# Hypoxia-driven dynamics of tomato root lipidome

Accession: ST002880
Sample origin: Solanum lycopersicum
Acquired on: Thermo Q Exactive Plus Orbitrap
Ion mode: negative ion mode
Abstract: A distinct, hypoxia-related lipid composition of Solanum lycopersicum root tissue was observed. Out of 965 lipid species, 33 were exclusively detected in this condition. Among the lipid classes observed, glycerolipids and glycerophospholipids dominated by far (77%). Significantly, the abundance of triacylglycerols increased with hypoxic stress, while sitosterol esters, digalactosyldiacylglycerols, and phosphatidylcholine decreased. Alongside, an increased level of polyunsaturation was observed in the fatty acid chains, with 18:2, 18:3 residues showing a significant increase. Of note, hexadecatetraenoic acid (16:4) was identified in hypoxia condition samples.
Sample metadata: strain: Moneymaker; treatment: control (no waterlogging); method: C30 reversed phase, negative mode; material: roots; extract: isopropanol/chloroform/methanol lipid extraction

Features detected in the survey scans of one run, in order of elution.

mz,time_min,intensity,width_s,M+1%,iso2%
112.945,12.42,1.6e5,12,-,-
750.507,12.42,1.6e5,12,40,-
547.337,12.42,1.4e5,20,-,-
465.374,12.50,3.2e5,11,32,-
113.023,12.52,1.5e5,5,-,-
976.492,12.54,6.4e4,23,35,-
127.039,12.55,6.2e4,26,-,-
974.491,12.57,5.7e4,16,-,-
757.503,12.62,6.0e5,17,43,12
975.492,12.62,9.4e4,18,-,-
834.564,12.62,8.0e4,7,44,-
766.546,12.63,5.6e4,7,72,-
754.503,12.64,1.0e5,14,58,16
719.488,12.68,6.6e4,17,35,-
146.922,12.71,3.2e5,56,-,-
537.432,12.71,1.1e5,7,46,-
661.441,12.71,8.3e4,9,45,-
889.530,12.71,8.2e4,6,48,-
742.548,12.73,4.5e5,8,48,10
947.595,12.73,6.4e4,7,56,-
985.611,12.74,3.6e5,9,57,21
113.023,12.74,1.9e5,30,-,-
791.531,12.74,6.8e4,9,66,-
557.378,12.74,5.9e4,13,56,-
959.595,12.77,5.2e5,8,54,18
772.516,12.77,1.2e5,9,50,-
585.432,12.77,9.7e4,12,49,-
486.417,12.79,7.7e4,9,35,-
112.945,12.82,1.7e5,19,-,-
115.879,12.82,1.2e5,13,-,-
340.860,12.82,6.6e4,14,-,-
112.979,12.82,6.1e4,8,-,-
112.980,12.85,1.4e5,12,-,-
158.981,12.85,9.1e4,31,-,-
859.535,12.87,4.8e5,13,54,14
118.923,12.87,4.4e5,16,-,-
886.536,12.87,4.3e5,10,52,23
758.498,12.87,2.5e5,8,37,18
840.546,12.87,2.0e5,14,38,20
726.551,12.87,1.6e5,12,-,-
767.532,12.87,1.6e5,10,37,-
113.024,12.87,1.4e5,15,-,-
814.562,12.87,1.4e5,11,51,-
114.989,12.87,1.2e5,18,-,-
597.189,12.87,1.1e5,14,47,-
116.886,12.87,7.0e4,20,-,-
437.206,12.87,6.9e4,14,33,-
100.925,12.90,3.7e5,21,10,-
112.981,12.90,1.5e5,21,-,-
199.850,12.90,1.5e5,14,-,-
158.968,12.90,1.3e5,17,-,-
226.978,12.90,1.3e5,13,-,-
159.041,12.90,1.2e5,13,-,-
303.899,12.90,1.2e5,11,17,-
158.968,12.90,1.2e5,33,-,-
213.910,12.90,1.1e5,20,-,-
115.961,12.90,1.1e5,16,-,-
747.567,12.90,9.9e4,13,57,-
116.924,12.90,9.4e4,10,-,-
180.973,12.90,6.9e4,15,-,-
407.169,12.90,6.4e4,11,-,-
116.969,12.90,6.3e4,16,-,-
144.866,12.90,5.6e4,17,-,-
142.928,12.93,5.0e5,16,-,-
571.394,12.93,1.6e5,8,47,-
158.981,12.93,1.5e5,22,-,-
341.857,12.93,1.3e5,14,-,-
115.924,12.93,1.3e5,20,-,-
342.855,12.93,1.2e5,14,-,-
146.927,12.93,1.1e5,16,-,-
115.915,12.93,1.0e5,19,-,-
134.927,12.93,6.4e4,17,-,-
210.916,12.93,5.8e4,19,-,-
157.983,12.93,5.6e4,8,-,-
333.856,12.95,9.8e4,13,-,-
260.899,12.95,9.7e4,11,-,-
325.059,12.95,8.2e4,14,-,-
274.896,12.95,8.1e4,6,-,-
330.857,12.95,7.5e4,11,-,-
115.923,12.95,7.3e4,22,-,-
198.864,12.95,7.1e4,13,-,-
228.906,12.95,6.3e4,19,-,-
332.856,12.95,6.1e4,8,-,-
338.858,12.95,6.0e4,13,-,-
160.934,12.95,5.9e4,18,-,-
259.901,12.98,3.2e5,10,-,-
643.179,12.98,2.9e5,10,49,25
201.859,12.98,2.0e5,13,-,-
256.906,12.98,1.5e5,11,-,-
336.856,12.98,1.4e5,11,-,-
334.855,12.98,1.3e5,10,-,-
136.890,13.01,3.8e5,10,-,-
135.894,13.01,1.4e5,10,-,-
951.235,13.01,1.3e5,9,81,70
176.912,13.01,1.2e5,16,-,-
132.899,13.01,7.2e4,11,-,-
212.849,13.01,5.9e4,11,-,-
845.428,13.06,2.5e5,14,60,19
842.428,13.06,1.9e5,8,57,20
838.434,13.06,9.3e4,14,69,-
830.570,13.08,7.9e4,9,30,-
112.946,13.11,5.6e4,8,-,-
117.928,13.13,5.5e5,5,-,-
471.342,13.13,1.9e5,11,29,-
561.523,13.13,1.4e5,9,36,-
577.447,13.13,1.1e5,9,54,-
887.439,13.13,8.4e4,14,-,-
113.023,13.17,1.5e5,6,-,-
760.558,13.19,8.9e4,8,48,-
598.506,13.24,2.4e5,12,38,-
852.576,13.24,9.1e4,13,-,-
781.633,13.24,7.2e4,9,-,-
146.922,13.27,3.0e5,30,7,-
666.493,13.27,9.8e4,8,48,-
753.542,13.29,3.5e5,10,40,-
173.925,13.29,1.0e5,41,-,-
115.915,13.29,9.2e4,14,-,-
596.490,13.32,2.4e5,13,41,-
664.478,13.32,1.2e5,11,49,-
146.922,13.35,2.9e5,13,7,-
710.467,13.35,1.9e5,11,44,-
112.988,13.35,1.6e5,42,-,-
768.518,13.35,1.2e5,18,-,-
127.039,13.35,7.7e4,49,-,-
856.445,13.35,5.8e4,15,-,-
771.519,13.37,1.2e5,16,-,-
707.488,13.40,7.1e4,13,-,-
231.931,13.43,2.0e5,70,-,-
835.559,13.43,1.1e5,10,47,-
112.998,13.43,5.9e4,34,-,-
859.535,13.46,1.8e5,11,64,-
756.565,13.48,7.1e4,13,-,-
973.611,13.51,2.6e5,14,54,19
625.441,13.51,1.1e5,13,43,-
782.534,13.51,6.7e4,13,65,-
117.918,13.54,5.1e5,25,-,-
776.545,13.54,2.4e5,14,44,-
798.530,13.54,2.3e5,14,45,21
113.024,13.54,1.6e5,14,-,-
112.946,13.54,1.6e5,16,-,-
115.961,13.54,1.1e5,14,-,-
680.488,13.54,6.6e4,11,-,-
158.892,13.54,5.6e4,16,-,-
159.040,13.56,1.4e5,14,-,-
158.909,13.56,1.2e5,30,-,-
144.865,13.56,6.5e4,40,-,-
181.086,13.56,6.5e4,35,-,-
100.925,13.59,4.7e5,13,-,-
116.931,13.59,6.4e4,27,-,-
114.933,13.61,6.1e5,38,-,-
739.541,13.61,2.9e5,11,-,-
158.967,13.61,1.6e5,22,-,-
158.981,13.61,1.5e5,35,-,-
737.547,13.61,1.5e5,14,41,-
146.927,13.61,1.4e5,29,-,-
115.878,13.61,1.3e5,38,-,-
115.915,13.61,1.2e5,23,-,-
571.394,13.61,1.2e5,13,-,-
786.574,13.61,9.6e4,14,54,-
158.983,13.61,7.9e4,26,-,-
115.925,13.61,7.3e4,24,-,-
599.426,13.61,7.3e4,11,-,-
484.250,13.61,7.2e4,10,-,-
840.471,13.61,6.5e4,8,-,-
772.514,13.64,3.4e5,16,50,12
160.917,13.64,2.7e5,22,-,-
101.940,13.64,1.4e5,26,-,-
115.923,13.64,1.2e5,26,-,-
160.892,13.64,1.1e5,37,-,-
437.206,13.64,9.8e4,26,-,-
228.906,13.64,9.3e4,27,-,-
189.920,13.67,5.5e5,38,-,-
145.930,13.67,4.2e5,37,-,-
131.914,13.67,2.6e5,37,18,-
793.515,13.67,1.5e5,16,54,17
157.900,13.67,1.3e5,24,-,-
585.410,13.67,1.2e5,14,40,-
200.851,13.67,9.8e4,22,-,-
180.973,13.67,7.9e4,42,-,-
242.906,13.67,7.9e4,19,-,-
135.894,13.67,7.1e4,18,-,-
190.921,13.67,7.0e4,24,-,-
146.938,13.67,6.9e4,26,-,-
142.928,13.70,6.3e5,31,-,-
256.906,13.70,2.5e5,21,-,-
213.910,13.70,2.1e5,24,-,-
101.923,13.70,1.7e5,24,-,-
770.534,13.70,1.5e5,11,43,-
210.916,13.70,1.4e5,19,-,-
115.924,13.70,1.4e5,34,-,-
260.899,13.70,1.4e5,19,-,-
198.864,13.70,1.3e5,19,-,-
119.923,13.70,1.2e5,19,-,-
764.523,13.70,1.1e5,13,61,-
115.941,13.70,9.7e4,26,-,-
784.514,13.70,9.4e4,10,-,-
116.932,13.70,8.8e4,19,-,-
407.169,13.70,7.7e4,32,-,-
629.127,13.70,7.7e4,24,57,-
144.929,13.70,7.6e4,13,-,-
164.895,13.70,6.9e4,34,-,-
176.912,13.70,6.9e4,14,-,-
206.883,13.70,5.6e4,35,-,-
199.850,13.72,3.9e5,22,-,-
226.978,13.72,3.3e5,21,-,-
201.858,13.72,2.9e5,19,-,-
113.023,13.72,2.4e5,26,-,-
102.931,13.72,1.9e5,26,-,-
115.960,13.72,1.6e5,18,13,-
162.892,13.72,1.4e5,42,-,-
115.916,13.72,1.4e5,10,-,-
159.039,13.72,1.4e5,18,-,-
160.990,13.72,1.1e5,29,-,-
397.369,13.72,8.1e4,16,-,-
332.855,13.72,8.0e4,21,-,-
159.982,13.72,7.5e4,24,-,-
261.914,13.72,7.4e4,26,-,-
197.856,13.72,6.3e4,16,-,-
119.933,13.72,5.6e4,22,-,-
259.901,13.75,5.6e5,21,7,-
130.928,13.75,3.8e5,27,-,-
303.899,13.75,3.7e5,21,25,-
136.891,13.75,2.3e5,21,-,-
336.856,13.75,2.3e5,22,-,-
334.855,13.75,1.6e5,22,-,-
274.896,13.75,1.6e5,21,-,-
333.856,13.75,1.6e5,21,-,-
128.927,13.75,1.5e5,26,-,-
417.876,13.75,1.5e5,14,37,-
341.858,13.75,1.4e5,35,-,-
335.856,13.75,1.1e5,18,-,-
187.888,13.75,9.9e4,37,-,-
751.563,13.75,9.5e4,14,46,-
338.858,13.75,9.3e4,19,-,-
257.908,13.75,8.9e4,26,-,-
144.916,13.75,8.6e4,21,-,-
144.959,13.75,8.5e4,27,-,-
343.853,13.75,8.3e4,16,-,-
340.860,13.75,8.2e4,16,-,-
144.928,13.75,8.0e4,24,-,-
206.972,13.75,7.8e4,43,-,-
202.857,13.75,6.6e4,18,-,-
214.909,13.75,6.6e4,21,-,-
643.179,13.78,2.2e5,27,60,-
118.935,13.78,2.1e5,24,-,-
342.855,13.78,1.7e5,27,-,-
115.880,13.78,1.4e5,21,-,-
160.935,13.78,1.4e5,24,-,-
330.857,13.78,1.3e5,19,-,-
158.911,13.78,1.2e5,16,-,-
161.893,13.78,6.6e4,37,-,-
144.867,13.78,6.2e4,13,-,-
244.849,13.78,6.2e4,14,-,-
167.974,13.78,6.0e4,13,-,-
752.524,13.80,4.2e5,13,47,11
585.432,13.80,2.3e5,13,50,11
597.189,13.80,1.4e5,38,-,-
597.410,13.80,1.2e5,9,27,-
159.893,13.80,1.0e5,41,-,-
156.894,13.80,9.3e4,42,-,-
127.039,13.80,7.4e4,11,-,-
144.980,13.80,7.2e4,27,-,-
764.546,13.86,1.5e5,13,38,-
551.199,13.86,6.9e4,38,35,-
836.581,13.90,9.6e4,15,45,-
728.515,13.95,1.5e5,15,18,-
756.519,13.96,2.7e5,15,43,16
571.394,13.97,2.1e5,11,38,-
950.491,13.97,6.3e4,15,-,-
870.549,13.99,6.6e4,15,-,-
951.490,14.00,9.9e4,17,61,32
688.492,14.07,2.1e5,8,37,-
770.535,14.07,1.8e5,11,48,-
767.532,14.09,1.3e5,8,45,-
797.542,14.15,1.9e5,9,44,-
835.535,14.20,5.0e5,10,43,12
146.922,14.20,3.4e5,50,6,-
790.561,14.20,2.9e5,12,48,20
112.946,14.20,1.6e5,18,-,-
133.922,14.22,3.9e5,15,-,-
529.532,14.24,1.9e5,14,42,-
397.369,14.24,1.9e5,13,29,-
112.945,14.24,1.4e5,22,-,-
805.572,14.26,5.7e5,18,55,21
113.024,14.26,2.2e5,10,-,-
565.510,14.26,9.3e4,13,40,-
592.529,14.26,8.0e4,11,35,-
158.981,14.26,6.8e4,29,-,-
642.520,14.28,2.6e5,13,-,-
851.577,14.28,2.5e5,13,68,28
688.509,14.28,1.7e5,11,-,-
112.998,14.28,5.9e4,26,-,-
675.464,14.28,5.9e4,10,-,-
142.928,14.31,4.2e5,13,-,-
987.627,14.31,2.6e5,11,45,22
812.546,14.31,1.8e5,16,55,-
600.521,14.31,1.2e5,10,36,-
158.968,14.31,1.1e5,18,-,-
687.522,14.31,1.0e5,17,-,-
101.940,14.31,8.9e4,14,-,-
786.574,14.31,7.9e4,13,58,-
133.922,14.36,6.1e5,14,13,-
118.923,14.36,5.8e5,12,-,-
200.858,14.36,4.9e5,8,-,-
114.933,14.36,4.8e5,23,-,-
100.925,14.36,3.5e5,14,-,-
226.978,14.36,2.2e5,8,-,-
691.483,14.36,1.8e5,9,41,-
259.901,14.36,1.8e5,10,-,-
303.899,14.36,1.6e5,8,25,-
160.917,14.36,1.5e5,14,-,-
342.855,14.36,1.4e5,13,-,-
158.968,14.36,1.3e5,23,-,-
128.927,14.36,1.1e5,13,-,-
115.879,14.36,1.1e5,29,-,-
101.923,14.36,1.1e5,19,-,-
101.940,14.36,1.0e5,8,-,-
341.857,14.36,1.0e5,20,-,-
336.856,14.36,9.9e4,8,-,-
115.915,14.36,9.9e4,14,-,-
158.910,14.36,9.5e4,40,-,-
228.906,14.36,9.2e4,12,-,-
201.859,14.36,8.9e4,11,-,-
256.906,14.36,8.8e4,10,-,-
160.990,14.36,8.1e4,13,-,-
119.923,14.36,7.5e4,12,-,-
257.908,14.36,6.7e4,15,-,-
551.199,14.36,6.3e4,12,-,-
198.864,14.36,6.1e4,6,-,-
333.856,14.36,5.7e4,8,-,-
274.896,14.36,5.6e4,6,-,-
113.023,14.39,2.5e5,14,-,-
199.850,14.39,1.8e5,8,-,-
112.981,14.39,1.8e5,28,-,-
112.988,14.39,1.8e5,28,-,-
643.179,14.39,1.7e5,8,65,-
597.189,14.39,1.5e5,9,32,-
213.910,14.39,1.3e5,15,-,-
102.931,14.39,1.3e5,12,-,-
115.924,14.39,1.2e5,20,-,-
796.599,14.39,1.2e5,14,-,-
158.981,14.39,1.2e5,25,-,-
115.959,14.39,1.1e5,21,-,-
742.539,14.39,1.1e5,8,28,-
437.206,14.39,9.0e4,19,29,-
807.530,14.39,8.9e4,11,43,-
159.893,14.39,7.6e4,17,-,-
334.855,14.39,7.5e4,8,-,-
210.916,14.39,7.1e4,12,-,-
160.935,14.39,7.0e4,11,-,-
861.550,14.39,6.9e4,16,71,-
580.495,14.39,6.6e4,12,-,-
260.899,14.39,5.9e4,8,-,-
116.931,14.39,5.8e4,12,-,-
485.358,14.41,1.7e5,12,39,-
115.878,14.41,8.3e4,25,-,-
158.908,14.41,7.8e4,32,-,-
712.484,14.41,5.9e4,11,-,-
159.041,14.44,7.2e4,22,-,-
176.913,14.46,1.1e5,6,-,-
115.960,14.49,7.7e4,37,-,-
598.506,14.51,9.6e4,14,45,-
855.596,14.55,8.6e4,12,21,-
864.440,14.55,8.6e4,17,-,-
781.573,14.57,1.7e5,10,39,12
134.893,14.58,3.8e5,25,-,-
814.434,14.58,1.7e5,13,64,-
721.426,14.58,1.5e5,11,38,14
136.890,14.58,1.1e5,24,-,-
862.440,14.58,9.4e4,15,-,-
157.900,14.58,7.7e4,25,-,-
782.497,14.58,6.2e4,15,48,-
715.116,14.58,5.8e4,12,99,-
863.438,14.59,1.5e5,16,-,-
854.593,14.59,1.3e5,13,-,-
713.880,14.59,6.4e4,15,48,-
777.589,14.61,5.6e4,20,-,-
675.420,14.62,2.7e5,19,47,9
773.534,14.66,6.7e4,14,35,-
747.519,14.68,4.4e5,13,47,-
158.969,14.71,6.4e4,11,-,-
585.410,14.74,1.8e5,13,33,-
965.507,14.74,6.7e4,11,53,-
248.960,14.76,8.6e4,14,-,-
861.550,14.83,2.4e5,13,49,17
551.199,14.83,1.1e5,17,-,-
598.192,14.85,7.1e4,47,-,-
800.546,14.86,5.1e5,13,49,-
142.928,14.86,2.8e5,27,-,-
159.039,14.86,7.9e4,9,-,-
112.998,14.86,7.1e4,22,-,-
828.577,14.91,5.8e5,11,46,13
146.922,14.91,3.2e5,57,-,-
975.627,14.91,2.9e5,10,62,22
811.559,14.91,7.8e4,10,-,-
113.988,14.94,5.5e5,9,-,-
117.918,14.94,4.0e5,13,-,-
112.988,14.94,1.6e5,22,-,-
987.627,14.94,1.2e5,12,53,24
100.925,14.96,3.2e5,10,-,-
